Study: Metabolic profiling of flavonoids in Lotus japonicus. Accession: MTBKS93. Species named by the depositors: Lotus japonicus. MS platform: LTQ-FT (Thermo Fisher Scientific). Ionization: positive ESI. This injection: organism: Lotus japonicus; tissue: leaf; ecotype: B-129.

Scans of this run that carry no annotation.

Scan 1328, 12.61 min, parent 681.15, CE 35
- 341.95	4
- 359.98	100
- 360.96	10
- 551.94	7
- 663.05	20
- 663.98	4

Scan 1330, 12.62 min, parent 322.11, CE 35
- 157.92	6
- 175.92	12
- 192.91	100
- 193.91	7
- 232.92	5
- 304.04	5

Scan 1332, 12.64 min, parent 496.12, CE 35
- 192.98	24
- 322.05	100
- 323.01	11
- 367.02	80
- 367.96	9

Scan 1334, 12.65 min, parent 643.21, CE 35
- 192.95	8
- 322.00	100

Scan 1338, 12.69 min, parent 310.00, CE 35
- 174.91	4
- 176.91	6
- 201.80	14
- 202.85	5
- 203.87	19
- 208.02	6
- 208.97	10
- 209.90	6
- 210.92	5
- 239.90	4
- 243.92	29
- 244.96	19
- 245.96	59
- 246.96	16
- 266.71	4
- 266.95	6
- 267.91	59
- 268.82	5
- 268.99	6
- 280.93	12
- 281.92	100
- 282.94	14
- 290.96	7

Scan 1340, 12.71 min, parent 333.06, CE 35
- 188.91	3
- 260.91	100
- 261.95	8
- 287.03	3
- 314.07	5
- 314.92	76
- 315.93	13

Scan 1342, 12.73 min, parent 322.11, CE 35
- 157.90	5
- 175.91	13
- 192.96	100
- 194.00	9
- 232.99	5
- 303.98	5

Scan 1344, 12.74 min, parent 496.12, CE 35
- 175.93	3
- 193.00	20
- 321.99	100
- 322.99	11
- 367.00	73
- 367.95	7
- 406.93	3

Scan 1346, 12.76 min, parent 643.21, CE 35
- 192.96	8
- 322.01	100

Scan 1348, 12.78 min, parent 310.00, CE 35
- 174.87	5
- 176.86	10
- 180.01	4
- 182.03	3
- 201.88	15
- 202.96	10
- 203.90	30
- 207.89	7
- 209.05	14
- 209.97	5
- 210.92	5
- 211.12	4
- 215.85	3
- 224.81	3
- 239.80	3
- 244.00	38
- 244.97	30
- 245.95	82
- 246.95	22
- 265.83	4
- 266.03	3
- 266.82	10
- 267.83	74
- 268.82	8
- 280.95	14
- 281.91	100
- 282.96	15
- 290.86	4

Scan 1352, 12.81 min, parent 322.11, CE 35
- 157.90	5
- 175.95	11
- 192.92	100
- 193.98	6
- 232.96	4
- 303.96	5

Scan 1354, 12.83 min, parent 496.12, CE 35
- 192.92	23
- 322.02	100
- 323.04	9
- 367.00	78
- 367.95	9

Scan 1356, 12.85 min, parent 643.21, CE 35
- 193.01	7
- 322.00	100

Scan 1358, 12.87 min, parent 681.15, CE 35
- 342.08	5
- 359.95	100
- 361.04	11
- 551.90	7
- 662.95	18
- 663.96	4

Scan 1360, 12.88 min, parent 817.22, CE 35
- 322.01	13
- 367.04	9
- 495.98	100

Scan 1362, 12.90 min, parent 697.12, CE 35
- 285.98	8
- 322.04	4
- 357.99	29
- 358.96	5
- 374.00	4
- 374.74	6
- 374.99	10
- 375.97	100
- 376.98	14
- 566.90	4
- 634.02	3
- 651.98	4
- 677.99	14
- 678.97	20
- 679.95	5

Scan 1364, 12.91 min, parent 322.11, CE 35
- 157.94	7
- 175.90	13
- 192.96	100
- 194.01	7
- 232.96	4
- 304.05	7

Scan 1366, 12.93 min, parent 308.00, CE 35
- 174.87	10
- 179.96	6
- 201.84	31
- 202.81	5
- 208.00	10
- 209.01	11
- 237.77	5
- 243.92	100
- 244.92	29
- 265.82	53
- 266.74	6
- 279.91	86
- 280.93	16
- 288.98	6
- 291.00	4

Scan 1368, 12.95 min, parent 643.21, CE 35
- 192.99	9
- 322.01	100

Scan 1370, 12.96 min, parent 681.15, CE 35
- 342.12	6
- 360.01	100
- 361.04	11
- 551.83	6
- 663.04	18
- 663.95	4

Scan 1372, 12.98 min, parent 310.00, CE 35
- 174.96	5
- 176.90	9
- 201.83	10
- 202.87	4
- 203.91	25
- 207.94	9
- 208.90	6
- 209.95	4
- 225.00	5
- 239.82	3
- 243.91	31
- 244.96	18
- 245.98	54
- 246.95	16
- 265.97	4
- 266.92	6
- 267.89	45
- 268.80	4
- 269.00	4
- 280.95	13
- 281.90	100
- 282.87	8
- 290.92	24
- 291.79	3

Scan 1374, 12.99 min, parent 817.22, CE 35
- 322.05	12
- 366.97	10
- 495.96	100
- 786.35	3

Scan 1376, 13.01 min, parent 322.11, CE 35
- 157.96	5
- 175.95	13
- 192.91	100
- 193.96	8
- 232.96	3
- 303.93	6

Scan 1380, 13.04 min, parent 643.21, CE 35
- 192.96	6
- 322.00	100
- 359.97	3

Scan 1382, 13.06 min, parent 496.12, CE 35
- 157.88	3
- 175.86	4
- 193.03	24
- 193.96	3
- 322.00	100
- 322.95	10
- 367.00	70
- 368.05	9

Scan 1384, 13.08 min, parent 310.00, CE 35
- 174.91	7
- 176.83	8
- 201.91	11
- 202.91	6
- 203.89	21
- 208.06	5
- 209.05	11
- 210.02	7
- 211.01	5
- 224.96	3
- 239.77	3
- 243.91	27
- 244.95	18
- 245.99	63
- 246.99	21
- 266.78	7
- 266.99	5
- 267.82	52
- 268.86	6
- 280.96	14
- 281.91	100
- 282.89	13
- 291.00	10
- 291.99	4

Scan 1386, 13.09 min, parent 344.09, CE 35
- 197.96	7
- 214.96	100
- 215.94	10
- 236.92	7
- 292.10	3
- 293.07	4
- 293.23	4
- 294.96	13
- 299.00	13
- 326.12	59
- 327.04	58
- 328.01	9

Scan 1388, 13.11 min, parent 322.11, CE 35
- 157.99	6
- 175.91	12
- 192.92	100
- 193.99	7
- 233.00	4
- 304.05	4

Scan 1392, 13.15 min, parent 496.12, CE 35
- 192.99	23
- 322.08	100
- 322.97	10
- 367.00	85
- 367.96	11

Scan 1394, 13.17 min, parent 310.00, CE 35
- 174.79	4
- 174.99	3
- 176.94	9
- 201.90	14
- 203.89	23
- 208.04	8
- 208.96	10
- 210.01	6
- 210.86	3
- 211.00	4
- 218.00	4
- 239.93	4
- 243.95	32
- 244.98	17
- 245.96	72
- 246.95	20
- 266.86	9
- 267.82	62
- 268.91	8
- 280.95	16
- 281.96	100
- 282.94	14

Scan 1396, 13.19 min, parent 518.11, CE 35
- 344.02	100
- 345.00	13

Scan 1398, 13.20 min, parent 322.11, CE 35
- 157.96	6
- 175.95	13
- 192.93	100
- 193.93	7
- 232.92	4
- 258.86	6
- 274.78	5
- 304.00	6

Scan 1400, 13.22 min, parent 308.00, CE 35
- 174.85	15
- 179.94	5
- 201.82	32
- 202.83	3
- 207.91	10
- 208.96	16
- 215.87	3
- 232.73	3
- 234.01	5
- 237.94	5
- 243.91	100
- 244.95	23
- 246.00	3
- 246.27	3
- 265.87	61
- 266.90	11
- 279.91	94
- 280.89	17
- 281.72	3

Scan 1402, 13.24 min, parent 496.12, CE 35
- 175.94	4
- 192.99	24
- 322.02	100
- 323.00	10
- 367.01	73
- 368.02	15

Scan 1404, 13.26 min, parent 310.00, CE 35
- 174.93	7
- 176.90	8
- 197.04	3
- 201.79	12
- 202.90	5
- 203.87	20
- 205.00	4
- 207.97	6
- 209.04	8
- 210.04	6
- 224.80	4
- 239.88	4
- 243.98	31
- 244.96	22
- 246.00	77
- 246.95	19
- 247.86	4
- 266.73	9
- 266.93	6
- 267.87	70
- 268.86	9
- 280.91	15
- 281.90	100
- 282.89	15

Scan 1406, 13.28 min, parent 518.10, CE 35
- 344.00	100
- 345.04	11

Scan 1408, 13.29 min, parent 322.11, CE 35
- 157.90	5
- 175.91	10
- 192.95	100
- 193.98	7
- 233.01	5
- 258.83	12
- 274.78	9
- 304.07	4

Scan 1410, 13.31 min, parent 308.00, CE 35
- 174.92	15
- 179.90	5
- 180.07	4
- 201.86	36
- 202.76	5
- 207.96	6
- 209.05	17
- 215.96	4
- 222.86	6
- 237.92	4
- 243.91	97
- 244.91	30
- 245.92	5
- 246.16	3
- 265.86	67
- 266.80	6
- 279.91	100
- 280.95	11
- 289.00	4

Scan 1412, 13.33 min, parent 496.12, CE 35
- 157.95	3
- 192.92	22
- 304.01	4
- 322.02	100
- 323.03	13
- 366.97	76
- 367.74	7
- 367.98	8

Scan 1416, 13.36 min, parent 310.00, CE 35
- 174.87	6
- 176.90	8
- 179.99	4
- 201.98	11
- 202.91	4
- 203.91	23
- 207.98	5
- 209.01	9
- 210.04	7
- 211.10	7
- 239.88	3
- 243.99	31
- 245.00	22
- 246.00	70
- 246.93	14
- 266.86	8
- 267.86	55
- 268.86	6
- 280.90	10
- 281.84	100
- 282.91	14
